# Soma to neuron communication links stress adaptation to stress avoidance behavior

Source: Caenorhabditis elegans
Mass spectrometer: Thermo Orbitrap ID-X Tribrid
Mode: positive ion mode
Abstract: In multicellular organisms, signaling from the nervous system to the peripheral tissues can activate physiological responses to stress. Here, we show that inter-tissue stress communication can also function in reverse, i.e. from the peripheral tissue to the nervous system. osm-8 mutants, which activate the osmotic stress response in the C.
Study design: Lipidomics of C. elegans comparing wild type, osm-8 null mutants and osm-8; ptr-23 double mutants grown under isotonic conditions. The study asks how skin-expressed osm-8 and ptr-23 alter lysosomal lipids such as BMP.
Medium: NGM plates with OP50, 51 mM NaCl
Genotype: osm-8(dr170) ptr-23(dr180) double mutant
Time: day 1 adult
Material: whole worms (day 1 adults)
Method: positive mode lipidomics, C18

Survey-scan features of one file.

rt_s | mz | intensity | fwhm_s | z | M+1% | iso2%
405 | 528.4732 | 2.9e5 | 6 | - | - | -
405 | 774.5279 | 2.3e5 | 11 | 1 | 39 | -
405 | 402.2484 | 2.1e5 | 21 | - | - | -
405 | 506.3321 | 1.8e5 | 21 | - | - | -
405 | 446.3110 | 1.6e5 | 21 | - | - | -
405 | 759.7481 | 1.6e5 | 8 | - | - | -
407 | 822.5638 | 1.0e6 | 14 | 1 | 50 | -
407 | 820.5482 | 8.3e5 | 11 | 1 | 50 | -
407 | 406.2433 | 4.8e5 | 37 | - | - | -
407 | 829.5826 | 4.7e5 | 8 | - | - | -
407 | 350.2172 | 3.2e5 | 56 | - | - | -
407 | 334.2223 | 2.9e5 | 24 | - | - | -
407 | 378.2485 | 2.0e5 | 23 | - | - | -
407 | 853.5774 | 1.9e5 | 12 | - | - | -
408 | 364.2328 | 4.0e5 | 23 | - | - | -
408 | 488.3943 | 3.0e5 | 17 | 1 | 28 | -
408 | 955.9449 | 2.6e5 | 11 | - | - | -
408 | 352.2328 | 2.5e5 | 21 | - | - | -
408 | 956.2792 | 2.2e5 | 11 | - | - | -
408 | 465.3180 | 1.9e5 | 15 | - | - | -
408 | 717.4610 | 1.9e5 | 11 | - | - | -
410 | 726.5065 | 1.6e6 | 12 | 1 | 48 | 9
410 | 769.5757 | 1.7e5 | 6 | - | - | -
410 | 450.2695 | 1.7e5 | 58 | - | - | -
410 | 956.6139 | 1.7e5 | 14 | - | - | -
410 | 412.3420 | 1.7e5 | 8 | - | - | -
410 | 717.2104 | 1.6e5 | 27 | - | - | -
411 | 714.5065 | 1.1e6 | 23 | 1 | 49 | 10
411 | 812.5219 | 6.5e5 | 9 | - | - | -
411 | 346.2222 | 4.4e5 | 59 | 1 | 21 | -
411 | 388.2692 | 2.6e5 | 23 | - | - | -
411 | 464.2851 | 2.4e5 | 38 | - | - | -
411 | 844.6057 | 1.7e5 | 14 | 1 | 47 | -
411 | 440.4461 | 1.6e5 | 6 | - | - | -
413 | 830.5895 | 1.0e6 | 12 | 1 | 57 | -
413 | 774.5056 | 8.9e5 | 8 | 1 | 59 | -
413 | 384.3834 | 3.6e5 | 15 | 1 | 24 | -
413 | 392.2642 | 2.9e5 | 21 | - | - | -
413 | 724.4908 | 2.5e5 | 11 | 1 | 48 | -
413 | 383.3056 | 2.1e5 | 11 | - | - | -
413 | 756.5169 | 1.6e5 | 9 | - | - | -
414 | 836.5197 | 4.4e5 | 9 | 1 | 48 | -
414 | 448.2903 | 3.4e5 | 41 | - | - | -
414 | 290.1960 | 1.7e5 | 21 | - | - | -
414 | 494.2957 | 1.6e5 | 35 | - | - | -
416 | 842.5900 | 5.2e5 | 9 | 1 | 48 | -
416 | 390.2485 | 3.8e5 | 58 | - | - | -
416 | 406.2797 | 1.7e5 | 20 | - | - | -
417 | 446.3626 | 2.4e5 | 9 | - | - | -
417 | 432.2953 | 2.2e5 | 37 | - | - | -
417 | 762.5641 | 1.9e5 | 12 | 1 | 50 | -
417 | 940.5905 | 1.7e5 | 6 | - | - | -
417 | 422.2746 | 1.7e5 | 23 | - | - | -
419 | 825.0217 | 2.4e5 | 11 | - | - | -
419 | 778.5590 | 2.3e5 | 8 | - | - | -
420 | 906.5218 | 1.9e5 | 15 | - | - | -
420 | 919.6525 | 1.6e5 | 11 | 1 | 61 | -
422 | 826.5598 | 3.2e5 | 6 | 1 | 59 | -
423 | 702.5064 | 1.8e6 | 9 | 1 | 40 | -
423 | 814.0295 | 3.1e5 | 8 | - | - | -
423 | 840.4932 | 2.3e5 | 12 | 1 | 78 | -
423 | 889.6421 | 2.2e5 | 12 | 1 | 63 | -
423 | 1214.2939 | 1.9e5 | 6 | 2 | 163 | -
423 | 1225.7871 | 1.8e5 | 6 | - | - | -
425 | 1241.9402 | 1.7e6 | 8 | 1 | 80 | 36
425 | 798.5277 | 3.3e5 | 9 | 1 | 39 | 21
426 | 956.2793 | 2.2e5 | 8 | - | - | -
428 | 780.5169 | 3.6e5 | 8 | 1 | 46 | -
428 | 812.5796 | 3.5e5 | 14 | 1 | 46 | -
428 | 374.2535 | 2.0e5 | 14 | - | - | -
428 | 955.6099 | 1.7e5 | 14 | - | - | -
430 | 422.3992 | 4.9e5 | 6 | - | - | -
430 | 413.2660 | 3.3e5 | 9 | 1 | 28 | -
430 | 758.5325 | 3.1e5 | 14 | 1 | 41 | -
430 | 852.5739 | 2.6e5 | 14 | - | - | -
430 | 363.2207 | 1.7e5 | 52 | - | - | -
430 | 899.2273 | 1.7e5 | 12 | 3 | 149 | -
430 | 674.9233 | 1.6e5 | 8 | 2 | 53 | -
431 | 812.5198 | 7.0e5 | 11 | 1 | 54 | 15
431 | 466.4252 | 5.2e5 | 8 | 1 | 33 | -
431 | 774.5643 | 2.4e5 | 8 | 1 | 36 | -
431 | 826.5951 | 2.1e5 | 15 | - | - | -
433 | 750.5066 | 9.6e5 | 8 | 1 | 52 | -
433 | 848.5915 | 3.3e5 | 11 | 1 | 54 | -
433 | 836.5782 | 3.3e5 | 9 | - | - | -
434 | 676.5502 | 3.5e5 | 9 | 1 | 44 | -
434 | 427.3780 | 2.1e5 | 8 | - | - | -
436 | 828.5935 | 8.9e5 | 8 | 1 | 37 | -
436 | 816.5540 | 4.9e5 | 8 | 1 | 57 | -
436 | 712.4906 | 3.5e5 | 9 | 1 | 41 | -
437 | 800.5797 | 1.2e6 | 11 | 1 | 52 | -
437 | 828.5012 | 1.0e6 | 11 | 1 | 49 | -
437 | 866.5098 | 3.3e5 | 12 | 1 | 47 | -
437 | 828.6196 | 2.9e5 | 12 | 1 | 47 | -
437 | 839.5422 | 2.6e5 | 9 | 2 | 115 | -
437 | 851.0358 | 2.1e5 | 6 | - | - | -
437 | 945.6692 | 1.7e5 | 11 | 1 | 70 | -
437 | 828.4720 | 1.6e5 | 12 | - | - | -
439 | 825.5828 | 2.3e5 | 21 | - | - | -
439 | 832.6049 | 2.1e5 | 23 | 1 | 79 | -
439 | 915.6590 | 2.1e5 | 12 | 1 | 64 | -
439 | 1253.3190 | 1.9e5 | 8 | 2 | 149 | -
440 | 484.4358 | 1.7e6 | 8 | 1 | 28 | -
440 | 788.5222 | 4.6e5 | 9 | 1 | 50 | -
440 | 707.5935 | 2.3e5 | 8 | - | - | -
442 | 584.4519 | 8.1e5 | 8 | 1 | 33 | -
442 | 419.3858 | 7.3e5 | 8 | 1 | 26 | -
442 | 414.4304 | 5.5e5 | 8 | 1 | 29 | -
442 | 442.4617 | 5.4e5 | 8 | 1 | 23 | -
442 | 361.3828 | 4.0e5 | 8 | - | - | -
442 | 874.5432 | 3.1e5 | 8 | - | - | -
442 | 818.5912 | 2.1e5 | 9 | 1 | 46 | -
445 | 742.5286 | 7.1e5 | 23 | - | - | -
445 | 436.3420 | 6.1e5 | 17 | - | - | -
445 | 430.2797 | 1.7e5 | 56 | - | - | -
445 | 330.1910 | 1.6e5 | 59 | - | - | -
446 | 399.3830 | 8.4e5 | 8 | 1 | 26 | -
446 | 888.5166 | 2.8e5 | 8 | 1 | 50 | -
446 | 916.5479 | 2.5e5 | 6 | 1 | 56 | -
446 | 883.5321 | 2.5e5 | 8 | - | - | -
446 | 905.5142 | 2.0e5 | 6 | 1 | 47 | -
446 | 623.5030 | 1.9e5 | 6 | - | - | -
446 | 478.3008 | 1.8e5 | 14 | - | - | -
446 | 928.5899 | 1.6e5 | 6 | 1 | 54 | -
448 | 702.5065 | 1.6e6 | 9 | 1 | 45 | 12
448 | 774.5040 | 1.4e6 | 9 | 1 | 51 | -
448 | 690.5066 | 6.6e5 | 12 | 1 | 38 | -
448 | 810.5761 | 5.9e5 | 8 | 1 | 59 | -
448 | 397.3212 | 4.4e5 | 9 | 1 | 42 | -
448 | 760.5475 | 2.8e5 | 8 | 1 | 47 | -
448 | 856.6059 | 2.6e5 | 8 | 1 | 59 | -
448 | 476.2852 | 2.0e5 | 32 | - | - | -
448 | 330.2274 | 1.6e5 | 53 | - | - | -
449 | 418.2798 | 1.9e5 | 12 | - | - | -
449 | 437.3454 | 1.7e5 | 15 | - | - | -
449 | 506.3322 | 1.6e5 | 38 | - | - | -
451 | 366.3729 | 3.2e5 | 12 | 1 | 33 | -
452 | 836.5913 | 1.2e6 | 12 | 1 | 50 | 19
452 | 722.4752 | 4.8e5 | 9 | 1 | 61 | -
452 | 778.4999 | 2.6e5 | 9 | 1 | 44 | -
452 | 782.5508 | 1.7e5 | 14 | - | - | -
454 | 788.5794 | 3.8e5 | 11 | 1 | 44 | -
454 | 840.5743 | 3.1e5 | 9 | 1 | 67 | 24
454 | 743.5315 | 1.8e5 | 17 | - | - | -
457 | 776.5225 | 5.3e5 | 8 | 1 | 53 | -
457 | 814.5369 | 4.0e5 | 11 | 1 | 45 | -
457 | 778.4905 | 2.9e5 | 14 | 1 | 40 | -
457 | 838.5348 | 2.5e5 | 14 | - | - | -
457 | 815.0376 | 1.9e5 | 9 | 2 | 95 | -
457 | 886.3997 | 1.7e5 | 11 | - | - | -
458 | 828.5942 | 9.1e5 | 9 | 1 | 42 | -
458 | 852.5737 | 6.4e5 | 9 | 1 | 53 | -
458 | 828.6195 | 3.6e5 | 11 | - | - | -
458 | 839.5404 | 3.3e5 | 11 | 2 | 94 | -
458 | 866.5097 | 2.6e5 | 11 | 1 | 68 | -
458 | 1228.8123 | 2.3e5 | 8 | 2 | 97 | -
458 | 915.6585 | 2.1e5 | 11 | 1 | 78 | -
460 | 945.6691 | 2.2e5 | 9 | 1 | 71 | -
460 | 678.5063 | 2.2e5 | 8 | - | - | -
461 | 828.4867 | 4.0e5 | 11 | - | - | -
461 | 1253.3175 | 2.0e5 | 6 | 2 | 139 | -
463 | 758.5329 | 2.8e5 | 9 | 1 | 55 | -
465 | 776.5433 | 2.0e5 | 6 | - | - | -
465 | 1480.9865 | 1.7e5 | 8 | - | - | -
466 | 760.5479 | 2.4e5 | 9 | 1 | 52 | -
466 | 1017.1272 | 1.8e5 | 8 | 2 | 84 | -
466 | 1050.3369 | 1.6e5 | 9 | 3 | 96 | -
468 | 670.4677 | 1.5e6 | 9 | 1 | 45 | 12
468 | 698.4989 | 1.4e6 | 6 | 1 | 41 | 12
468 | 711.4942 | 7.5e5 | 6 | 1 | 52 | -
468 | 408.2591 | 2.8e5 | 14 | - | - | -
468 | 1456.9880 | 2.6e5 | 8 | 1 | 69 | -
468 | 740.5456 | 2.1e5 | 6 | - | - | -
468 | 824.5789 | 1.9e5 | 11 | - | - | -
468 | 808.4876 | 1.6e5 | 6 | - | - | -
469 | 854.5685 | 5.3e5 | 9 | 1 | 66 | -
469 | 776.5199 | 3.9e5 | 14 | - | - | -
469 | 690.5667 | 3.5e5 | 8 | 1 | 41 | -
469 | 804.5141 | 2.9e5 | 6 | - | - | -
469 | 306.1910 | 2.7e5 | 17 | - | - | -
469 | 736.4915 | 2.6e5 | 9 | - | - | -
469 | 413.2660 | 2.5e5 | 15 | 1 | 25 | -
469 | 809.5443 | 2.2e5 | 8 | - | - | -
471 | 690.5065 | 7.8e5 | 12 | 1 | 51 | 11
471 | 392.2643 | 2.1e5 | 12 | - | - | -
472 | 834.5634 | 3.3e5 | 8 | 1 | 42 | -
474 | 724.5143 | 3.6e5 | 8 | 1 | 53 | -
474 | 836.5788 | 3.3e5 | 9 | 1 | 64 | -
474 | 737.5116 | 2.0e5 | 6 | - | - | -
475 | 696.4834 | 6.9e5 | 9 | 1 | 42 | -
475 | 738.5060 | 6.7e5 | 9 | 1 | 49 | -
477 | 710.4754 | 1.0e6 | 8 | 1 | 46 | -
477 | 1483.0030 | 2.7e5 | 8 | 1 | 100 | 60
477 | 842.5099 | 2.2e5 | 17 | 1 | 80 | -
477 | 827.0386 | 1.8e5 | 15 | 1 | 39 | -
478 | 815.5423 | 4.4e5 | 14 | 2 | 75 | -
478 | 804.6162 | 3.9e5 | 14 | - | - | -
478 | 804.4752 | 2.7e5 | 14 | - | - | -
478 | 891.6562 | 2.5e5 | 14 | 1 | 72 | -
478 | 1217.3172 | 2.5e5 | 11 | 2 | 168 | -
478 | 905.6731 | 1.9e5 | 15 | 1 | 44 | -
478 | 922.6728 | 1.6e5 | 14 | - | - | -
480 | 804.5148 | 1.4e6 | 8 | 1 | 38 | 10
480 | 707.5695 | 3.9e5 | 8 | 1 | 34 | -
480 | 454.4617 | 1.8e5 | 6 | - | - | -
481 | 817.5570 | 6.4e5 | 12 | - | - | -
481 | 698.4760 | 2.1e5 | 26 | 1 | 71 | -
483 | 804.5030 | 1.1e6 | 14 | 1 | 55 | 13
483 | 804.5924 | 8.6e5 | 15 | 1 | 66 | -
483 | 921.6682 | 2.2e5 | 14 | - | - | -
484 | 766.4914 | 6.1e5 | 9 | 1 | 39 | -
484 | 766.5005 | 3.8e5 | 11 | 1 | 62 | -
484 | 852.5517 | 3.7e5 | 12 | 1 | 57 | -
484 | 767.4948 | 3.0e5 | 9 | - | - | -
484 | 796.5357 | 2.3e5 | 9 | 2 | 85 | -
484 | 888.6228 | 1.7e5 | 12 | 1 | 62 | -
486 | 1482.0527 | 5.5e5 | 8 | 1 | 90 | 41
486 | 813.5376 | 3.7e5 | 6 | - | - | -
486 | 1179.3011 | 2.0e5 | 6 | 2 | 79 | -
486 | 354.3729 | 2.0e5 | 6 | - | - | -
486 | 808.0300 | 1.6e5 | 12 | - | - | -
487 | 824.5912 | 1.8e6 | 8 | 1 | 44 | 15
489 | 839.5544 | 8.3e5 | 8 | 1 | 41 | -
489 | 736.4915 | 7.3e5 | 8 | 1 | 46 | -
489 | 802.5966 | 3.7e5 | 12 | 1 | 41 | -
491 | 776.5196 | 1.1e6 | 9 | 1 | 42 | -
491 | 786.5068 | 1.1e6 | 8 | 1 | 43 | -
491 | 812.5912 | 3.8e5 | 8 | 1 | 55 | -
491 | 686.4753 | 2.0e5 | 11 | 1 | 46 | -
492 | 705.5543 | 5.5e5 | 9 | 1 | 50 | -
492 | 836.5794 | 2.4e5 | 11 | 1 | 60 | -
492 | 290.1962 | 1.7e5 | 27 | - | - | -
494 | 393.4091 | 2.1e5 | 8 | - | - | -
495 | 888.5594 | 5.0e5 | 8 | 1 | 55 | -
495 | 348.2017 | 2.3e5 | 24 | - | - | -
495 | 348.2380 | 2.2e5 | 26 | - | - | -
495 | 439.4145 | 2.1e5 | 8 | - | - | -
495 | 446.2747 | 1.9e5 | 23 | - | - | -
497 | 435.3808 | 9.1e5 | 8 | 1 | 31 | -
497 | 362.2173 | 8.3e5 | 46 | - | - | -
497 | 436.3420 | 7.1e5 | 14 | 1 | 28 | -
497 | 395.3883 | 5.7e5 | 8 | 1 | 28 | -
497 | 406.2435 | 4.6e5 | 18 | 1 | 21 | -
497 | 678.5067 | 3.8e5 | 11 | 1 | 44 | -
497 | 364.2330 | 3.5e5 | 21 | 1 | 18 | -
497 | 796.5120 | 3.3e5 | 8 | 1 | 37 | -
497 | 448.2904 | 2.9e5 | 24 | - | - | -
497 | 332.2067 | 2.7e5 | 23 | - | - | -
497 | 464.2852 | 2.5e5 | 21 | - | - | -
497 | 392.2644 | 2.5e5 | 18 | - | - | -
497 | 306.1911 | 2.3e5 | 23 | - | - | -
497 | 352.2329 | 2.1e5 | 17 | - | - | -
497 | 462.3061 | 1.8e5 | 21 | - | - | -
497 | 478.3890 | 1.8e5 | 18 | - | - | -
497 | 432.2590 | 1.8e5 | 107 | - | - | -
497 | 434.2748 | 1.6e5 | 21 | - | - | -
498 | 802.5355 | 1.8e6 | 12 | 1 | 45 | -
498 | 823.6038 | 9.5e5 | 8 | 1 | 44 | 15
498 | 724.4908 | 3.9e5 | 8 | - | - | -
498 | 408.2591 | 3.1e5 | 18 | - | - | -
498 | 763.5102 | 2.6e5 | 9 | - | - | -
498 | 432.2955 | 2.3e5 | 20 | - | - | -
498 | 780.5061 | 2.2e5 | 12 | - | - | -
498 | 388.2330 | 1.8e5 | 20 | - | - | -
500 | 350.2173 | 3.7e5 | 20 | - | - | -
500 | 404.2642 | 3.5e5 | 23 | 1 | 25 | -
500 | 334.2224 | 2.9e5 | 20 | - | - | -
500 | 302.1961 | 2.9e5 | 43 | - | - | -
500 | 718.6192 | 2.4e5 | 8 | 1 | 46 | -
500 | 452.2489 | 1.9e5 | 43 | - | - | -
500 | 386.2537 | 1.7e5 | 24 | - | - | -
501 | 797.5439 | 2.2e5 | 11 | - | - | -
501 | 678.5666 | 1.8e5 | 9 | - | - | -
503 | 790.5383 | 1.1e6 | 11 | 1 | 54 | -
506 | 818.5695 | 1.3e6 | 9 | 1 | 51 | 15
506 | 480.4773 | 6.1e5 | 8 | 1 | 31 | -
507 | 726.5054 | 3.9e5 | 9 | 1 | 47 | -
507 | 841.5590 | 3.1e5 | 9 | 2 | 79 | -
507 | 447.3467 | 2.9e5 | 9 | 1 | 30 | -
507 | 830.6353 | 2.7e5 | 14 | - | - | -
507 | 868.5259 | 2.0e5 | 15 | 1 | 70 | -
507 | 483.4197 | 1.9e5 | 8 | - | - | -
507 | 947.6851 | 1.7e5 | 12 | 1 | 67 | -
507 | 767.6134 | 1.7e5 | 6 | - | - | -
509 | 411.4195 | 8.0e5 | 8 | 1 | 22 | -
509 | 686.4751 | 5.6e5 | 8 | 1 | 41 | -
509 | 814.5956 | 3.3e5 | 11 | 1 | 55 | -
509 | 917.6734 | 2.5e5 | 12 | 1 | 50 | -
509 | 817.0546 | 1.6e5 | 8 | 2 | 51 | -
510 | 752.5221 | 1.6e6 | 12 | 1 | 52 | -
510 | 830.5164 | 8.6e5 | 12 | 1 | 48 | 13
510 | 830.6099 | 8.0e5 | 12 | 1 | 40 | -
510 | 830.6502 | 2.2e5 | 11 | 1 | 53 | -
512 | 1484.0678 | 2.7e5 | 12 | 1 | 106 | 41
513 | 362.2977 | 5.0e5 | 8 | 2 | 35 | -
513 | 830.5280 | 3.9e5 | 8 | - | - | -
515 | 1398.0191 | 1.0e6 | 8 | 1 | 92 | 40
515 | 1348.0032 | 5.4e5 | 8 | 1 | 86 | 32
515 | 514.4827 | 3.7e5 | 9 | 1 | 39 | -
516 | 800.5911 | 6.0e5 | 9 | 1 | 49 | 28
516 | 1309.9879 | 5.0e5 | 6 | 1 | 72 | 35
516 | 1360.0035 | 4.3e5 | 6 | 1 | 77 | 42
516 | 784.4890 | 1.7e5 | 8 | - | - | -
518 | 914.5746 | 6.8e5 | 8 | 1 | 60 | 16
518 | 836.5795 | 2.0e5 | 8 | 1 | 49 | -
519 | 858.4818 | 5.0e5 | 11 | 1 | 72 | 24
519 | 674.4752 | 4.3e5 | 12 | 1 | 47 | -
519 | 390.2486 | 3.2e5 | 15 | - | - | -
519 | 899.5088 | 2.6e5 | 8 | 1 | 65 | -
519 | 728.5220 | 2.5e5 | 15 | - | - | -
519 | 812.5915 | 2.5e5 | 8 | 1 | 44 | -
519 | 418.2434 | 2.3e5 | 20 | - | - | -
519 | 392.2643 | 1.6e5 | 14 | - | - | -
521 | 886.5131 | 4.5e5 | 8 | 1 | 63 | 26
521 | 436.3420 | 4.4e5 | 15 | - | - | -
521 | 776.5198 | 4.0e5 | 8 | 1 | 55 | -
521 | 721.5851 | 2.9e5 | 8 | 1 | 37 | -
521 | 408.2591 | 2.1e5 | 14 | - | - | -
522 | 740.5227 | 2.9e5 | 8 | 1 | 31 | -
522 | 760.5486 | 2.3e5 | 21 | - | - | -
524 | 712.4909 | 9.2e5 | 9 | 1 | 46 | 12
524 | 838.6067 | 8.6e5 | 18 | 1 | 57 | -
524 | 827.5546 | 6.3e5 | 8 | - | - | -
524 | 788.5914 | 2.8e5 | 8 | 1 | 43 | -
524 | 780.6005 | 2.1e5 | 32 | - | - | -
527 | 828.5513 | 1.8e6 | 11 | 1 | 47 | -
527 | 864.6215 | 9.9e5 | 9 | 1 | 56 | 17
527 | 806.6185 | 3.6e5 | 11 | - | - | -
529 | 1206.3253 | 3.0e5 | 8 | 2 | 77 | -
529 | 817.5571 | 1.6e5 | 12 | - | - | -
530 | 893.6722 | 2.5e5 | 11 | 1 | 46 | -
530 | 810.5521 | 2.3e5 | 8 | 2 | 105 | -
530 | 792.4766 | 2.3e5 | 8 | - | - | -
532 | 804.0457 | 3.6e5 | 9 | - | - | -
532 | 879.6587 | 2.9e5 | 11 | 1 | 75 | -
533 | 792.5914 | 9.1e5 | 12 | 1 | 54 | -
533 | 792.6281 | 2.5e5 | 5 | - | - | -
533 | 1481.1051 | 2.2e5 | 8 | 1 | 93 | -
533 | 1199.3160 | 2.2e5 | 9 | 2 | 108 | -
536 | 852.5511 | 6.5e5 | 9 | 1 | 59 | 19
536 | 888.6221 | 4.5e5 | 9 | 1 | 57 | -
536 | 762.5639 | 3.7e5 | 8 | 1 | 45 | -
536 | 411.3370 | 1.8e5 | 15 | 1 | 42 | -
536 | 711.5421 | 1.8e5 | 9 | - | - | -
536 | 1484.0676 | 1.6e5 | 8 | 1 | 84 | -
538 | 752.5200 | 1.0e6 | 9 | 1 | 42 | -
538 | 788.5911 | 5.4e5 | 8 | 1 | 42 | 11
538 | 724.4910 | 5.4e5 | 8 | 1 | 52 | -
538 | 1460.0693 | 1.6e5 | 5 | 1 | 115 | -
539 | 840.5507 | 2.4e5 | 12 | - | - | -
541 | 436.3421 | 5.3e5 | 24 | 1 | 29 | -
541 | 364.2330 | 3.8e5 | 24 | - | - | -
541 | 420.2592 | 3.4e5 | 30 | 1 | 22 | -
541 | 350.2173 | 3.1e5 | 26 | - | - | -
541 | 334.2224 | 2.9e5 | 26 | - | - | -
541 | 413.2661 | 2.4e5 | 24 | 1 | 32 | -
541 | 464.2853 | 2.3e5 | 26 | - | - | -
541 | 388.2694 | 2.3e5 | 27 | - | - | -
541 | 392.2643 | 2.3e5 | 26 | - | - | -
541 | 344.2068 | 2.0e5 | 29 | - | - | -
541 | 352.2329 | 1.9e5 | 23 | - | - | -
541 | 462.3061 | 1.9e5 | 27 | - | - | -
541 | 446.2747 | 1.8e5 | 27 | - | - | -
541 | 432.2955 | 1.7e5 | 27 | - | - | -
541 | 476.2852 | 1.7e5 | 30 | - | - | -
542 | 390.2486 | 3.3e5 | 29 | 1 | 24 | -
542 | 408.2592 | 2.9e5 | 23 | - | - | -
542 | 448.2904 | 2.8e5 | 26 | - | - | -
542 | 654.5304 | 2.6e5 | 8 | 1 | 52 | -
542 | 348.2380 | 2.2e5 | 26 | - | - | -
542 | 418.2799 | 1.8e5 | 26 | - | - | -
542 | 290.1962 | 1.6e5 | 29 | - | - | -
544 | 346.2223 | 4.1e5 | 30 | - | - | -
544 | 827.5549 | 2.8e5 | 8 | - | - | -
544 | 402.2486 | 2.2e5 | 27 | - | - | -
544 | 478.3010 | 1.8e5 | 26 | - | - | -
544 | 765.5399 | 1.6e5 | 11 | - | - | -
545 | 662.4756 | 8.9e5 | 9 | 1 | 45 | -
545 | 856.5849 | 3.2e5 | 12 | 1 | 70 | 18
545 | 404.2642 | 3.1e5 | 29 | - | - | -
547 | 790.5352 | 1.6e6 | 12 | 1 | 44 | -
547 | 826.6069 | 9.1e5 | 11 | 1 | 49 | 16
548 | 750.5067 | 9.1e5 | 9 | 1 | 47 | -
548 | 704.5821 | 2.0e5 | 6 | 1 | 62 | -
550 | 740.5213 | 5.6e5 | 12 | 1 | 45 | -
551 | 723.5881 | 1.4e6 | 9 | 1 | 49 | 14
551 | 700.4911 | 1.2e6 | 12 | 1 | 48 | 10
551 | 814.6065 | 1.1e6 | 9 | 1 | 50 | 19
551 | 1486.0843 | 2.3e5 | 11 | 1 | 84 | 40
553 | 1474.0852 | 3.4e5 | 8 | 1 | 76 | 46
553 | 434.2748 | 1.8e5 | 27 | - | - | -
554 | 776.5913 | 3.0e5 | 9 | 1 | 49 | -
554 | 907.5307 | 2.9e5 | 8 | 1 | 44 | -
554 | 816.5517 | 2.8e5 | 17 | - | - | -
554 | 586.5404 | 1.9e5 | 8 | - | - | -
556 | 712.4911 | 9.9e5 | 8 | 1 | 48 | 10
556 | 885.5478 | 4.9e5 | 8 | 1 | 62 | -
556 | 625.5188 | 3.3e5 | 9 | 1 | 38 | -
556 | 930.6064 | 2.2e5 | 8 | - | - | -
556 | 852.6229 | 1.8e5 | 17 | 1 | 56 | -
